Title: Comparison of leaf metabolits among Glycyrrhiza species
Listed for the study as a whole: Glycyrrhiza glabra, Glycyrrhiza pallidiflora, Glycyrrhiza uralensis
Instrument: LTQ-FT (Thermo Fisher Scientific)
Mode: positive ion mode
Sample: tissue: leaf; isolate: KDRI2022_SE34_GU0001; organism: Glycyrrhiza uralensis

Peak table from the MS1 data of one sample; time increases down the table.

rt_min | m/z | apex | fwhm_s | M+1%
43.93 | 271.096 | 3.8e4 | 5 | -
43.93 | 1164.678 | 2.6e4 | 13 | -
43.93 | 784.470 | 2.1e4 | 11 | -
43.93 | 787.419 | 2.1e4 | 9 | -
43.95 | 259.097 | 9.1e4 | 11 | -
43.95 | 384.222 | 5.4e4 | 11 | -
43.95 | 315.159 | 2.8e4 | 9 | -
43.95 | 257.081 | 2.7e4 | 8 | -
43.95 | 259.092 | 2.7e4 | 9 | -
43.95 | 259.095 | 1.9e4 | 12 | -
43.97 | 381.206 | 2.0e4 | 20 | -
43.99 | 784.410 | 3.6e4 | 13 | 105
43.99 | 235.180 | 3.5e4 | 8 | -
43.99 | 976.020 | 3.2e4 | 24 | -
43.99 | 782.423 | 2.6e4 | 15 | -
43.99 | 721.417 | 1.7e4 | 12 | -
44.01 | 782.448 | 2.1e4 | 13 | -
44.04 | 329.067 | 4.3e4 | 7 | -
44.04 | 371.113 | 3.0e4 | 12 | -
44.04 | 781.323 | 2.6e4 | 20 | 44
44.06 | 761.409 | 4.8e4 | 12 | 34
44.06 | 976.521 | 2.1e4 | 33 | -
44.06 | 789.438 | 1.9e4 | 10 | -
44.06 | 756.454 | 1.8e4 | 12 | -
44.06 | 1102.700 | 1.7e4 | 57 | 43
44.06 | 1165.681 | 1.7e4 | 13 | -
44.08 | 753.328 | 5.9e4 | 13 | 47
44.08 | 767.307 | 4.4e4 | 10 | 39
44.08 | 795.413 | 3.8e4 | 8 | 43
44.08 | 376.029 | 2.9e4 | 16 | -
44.08 | 879.510 | 2.6e4 | 11 | 57
44.08 | 376.035 | 2.2e4 | 10 | -
44.08 | 355.118 | 2.1e4 | 11 | -
44.11 | 609.256 | 3.6e4 | 12 | 47
44.11 | 895.505 | 3.0e4 | 10 | 55
44.11 | 890.548 | 2.5e4 | 8 | -
44.11 | 608.322 | 2.1e4 | 7 | 42
44.11 | 381.206 | 2.1e4 | 10 | -
44.11 | 810.400 | 1.7e4 | 19 | 85
44.13 | 810.416 | 7.5e4 | 21 | 101
